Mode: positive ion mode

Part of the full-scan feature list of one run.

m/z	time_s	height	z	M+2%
493.652	220	1.9e4	-	-
495.300	220	1.6e4	3	-
184.002	220	1.5e4	-	-
493.981	220	1.4e4	3	-
733.935	220	1.1e4	2	-
489.632	220	5.3e3	-	-
731.460	220	1.4e4	2	-
377.205	220	4.5e4	1	-
141.000	220	1.0e4	-	-
737.234	221	1.7e4	3	-
508.328	221	2.1e4	3	-
737.400	221	2.1e4	-	-
884.679	221	1.8e4	-	-
884.875	221	1.7e4	-	-
509.976	221	1.7e4	3	-
737.242	221	1.6e4	-	-
753.468	221	1.5e4	2	-
755.950	221	8.7e3	2	-
502.648	221	8.6e3	3	-
511.628	221	7.6e3	-	-
737.065	221	7.2e3	1	-
885.278	221	6.6e3	-	-
884.277	221	6.4e3	-	-
743.725	221	5.5e3	-	-
504.299	221	5.2e3	3	-
885.086	221	1.0e4	-	-
126.992	221	5.3e3	-	-
218.151	222	6.3e3	-	-
523.004	222	2.8e4	3	-
517.328	222	8.4e3	3	-
777.960	222	7.8e3	-	-
524.653	222	1.9e4	3	-
775.480	222	1.3e4	2	-
593.330	223	1.3e4	1	-
537.679	223	2.8e4	3	-
539.330	223	2.1e4	3	-
255.945	223	1.4e4	-	-
797.495	223	1.4e4	2	-
532.001	223	8.7e3	3	-
799.971	223	7.8e3	2	-
165.045	223	7.4e3	-	-
591.317	224	1.7e4	1	-
595.349	224	1.2e4	-	-
552.353	224	2.8e4	3	-
554.004	224	2.2e4	3	-
819.513	224	1.3e4	2	-
197.172	224	1.3e4	-	-
546.676	224	8.5e3	3	-
555.991	224	5.9e3	-	-
255.942	225	1.4e4	-	-
567.030	225	3.1e4	3	-
568.683	225	2.3e4	3	-
326.085	225	8.4e3	-	-
561.353	225	7.4e3	3	-
843.995	225	6.8e3	2	-
177.953	225	6.3e3	-	-
841.522	225	9.9e3	2	-
61.008	225	5.6e3	-	-
749.965	226	6.5e3	-	-
866.016	226	6.1e3	2	-
749.766	226	6.0e3	-	-
937.208	226	5.5e3	-	-
581.706	226	3.1e4	3	-
583.354	226	2.4e4	3	-
863.531	226	1.1e4	2	-
576.026	226	7.6e3	3	-
761.917	226	5.5e4	-	-
914.094	226	5.3e4	1	-
761.748	226	4.4e4	2	-
914.291	226	4.3e4	1	-
913.895	226	3.7e4	1	-
761.580	226	2.4e4	1	-
762.416	226	2.0e4	-	-
914.699	226	1.7e4	-	-
913.692	226	1.5e4	-	-
768.235	226	1.3e4	-	-
768.071	226	1.1e4	3	-
921.680	226	1.0e4	-	-
768.573	226	8.9e3	-	-
921.476	226	7.8e3	1	-
585.343	226	5.7e3	-	-
765.584	226	5.7e3	3	-
658.637	226	5.5e3	-	-
914.489	227	2.8e4	-	-
765.742	227	5.8e3	-	-
596.377	227	3.1e4	3	-
598.365	227	1.8e4	-	-
885.547	227	1.0e4	2	-
598.700	227	9.4e3	-	-
590.706	227	6.2e3	3	-
888.032	227	5.6e3	2	-
599.683	227	7.2e3	3	-
612.704	228	1.9e4	3	-
385.147	228	1.5e4	1	-
611.052	228	2.8e4	3	-
908.059	228	8.3e3	-	-
910.042	228	5.6e3	2	-
605.380	228	5.5e3	-	-
475.295	229	6.9e3	-	-
614.704	229	5.7e3	-	-
